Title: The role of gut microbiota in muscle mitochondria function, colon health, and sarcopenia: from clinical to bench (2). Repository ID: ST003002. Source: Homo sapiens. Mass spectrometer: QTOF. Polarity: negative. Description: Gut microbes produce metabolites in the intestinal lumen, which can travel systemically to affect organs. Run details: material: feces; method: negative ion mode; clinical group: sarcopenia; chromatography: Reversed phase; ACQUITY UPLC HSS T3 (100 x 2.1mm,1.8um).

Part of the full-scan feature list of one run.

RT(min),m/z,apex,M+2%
9.74,116.929,7.3e4,-
9.74,99.926,1.5e4,3
9.74,411.266,9.0e3,27
9.74,117.929,6.2e3,-
9.74,475.215,1.4e5,4
9.74,751.587,9.0e4,7
9.74,375.290,2.9e4,3
9.74,115.921,5.9e3,-
9.74,435.310,5.0e3,-
9.74,161.914,3.8e3,-
9.74,473.219,3.0e3,-
9.74,773.567,2.7e3,14
9.74,216.853,2.6e3,-
9.75,114.934,2.4e3,-
9.77,137.892,1.5e3,-
9.84,299.259,9.0e4,1
9.84,134.895,6.4e4,-
9.84,136.891,1.7e4,-
9.84,335.235,1.1e4,26
9.85,384.236,1.9e3,-
9.88,118.926,1.4e3,-
9.93,373.274,2.0e4,-
9.93,473.199,9.3e3,9
9.93,747.554,7.9e3,14
9.93,409.250,5.1e3,30
9.98,153.868,2.0e3,-
9.98,253.793,1.3e3,-
9.98,213.186,4.0e3,-
10.04,265.147,1.9e3,-
10.08,297.243,3.8e4,-
10.08,333.219,2.5e3,34
10.41,301.216,1.4e3,-
10.57,271.227,1.5e3,-
10.59,283.263,3.5e3,-
10.90,982.987,1.9e3,-
10.98,234.819,1.6e3,-
11.04,161.914,5.4e3,-
11.05,134.895,7.9e4,26
11.05,158.939,1.6e4,2
11.05,115.921,7.9e3,-
11.05,132.900,2.3e3,-
11.05,114.949,1.4e3,-
11.17,481.297,1.8e3,-
11.56,498.914,2.6e3,-
11.56,255.232,1.5e3,-
11.60,378.917,2.3e3,-
11.71,134.894,4.4e4,29
11.71,132.900,1.4e3,-
11.72,281.247,2.7e3,-
11.72,381.173,1.4e3,-
11.78,393.892,1.4e3,-
11.91,362.939,4.7e3,-
11.92,384.934,2.4e3,-
11.94,248.960,9.0e3,-
11.97,113.989,1.7e3,-
12.00,1033.988,4.2e5,2
12.00,112.986,1.2e5,-
12.00,68.996,9.4e3,-
12.00,154.973,6.2e3,-
12.07,158.939,2.1e4,3
12.07,99.926,1.3e4,-
12.07,146.966,2.9e3,-
12.07,118.926,2.0e3,-
12.07,114.949,1.5e3,-
12.07,201.906,1.4e3,-
12.08,116.929,1.0e5,-
12.08,117.929,7.9e3,-
12.08,114.934,3.0e3,-
12.08,61.989,2.5e3,-
12.09,143.991,3.4e3,-
12.09,469.028,6.4e3,-
12.09,194.989,2.6e3,-
12.09,101.002,1.3e3,-
12.10,141.017,1.3e5,-
12.10,417.321,3.4e4,2
12.10,59.015,1.8e4,-
12.10,305.022,1.6e4,-
12.10,387.025,1.3e4,-
12.10,223.020,8.3e3,-
12.10,281.247,2.6e3,-
12.10,402.998,2.1e3,-
12.10,363.250,1.3e3,-
12.10,320.996,1.2e3,-
12.12,118.919,4.2e4,-
12.12,102.923,2.2e3,-
12.12,381.007,1.5e3,-
12.13,393.277,3.3e3,27
12.13,283.028,2.8e3,-
12.14,201.025,2.7e4,9
12.14,299.005,3.6e3,-
12.14,441.016,1.5e3,-
12.14,343.037,9.0e3,26
12.14,501.024,1.4e3,-
12.15,359.014,1.7e4,12
12.15,378.983,4.5e3,16
12.15,517.002,4.3e3,23
12.16,374.992,6.3e4,9
12.16,532.980,1.6e4,10
12.16,173.013,7.8e3,-
12.16,690.968,4.5e3,14
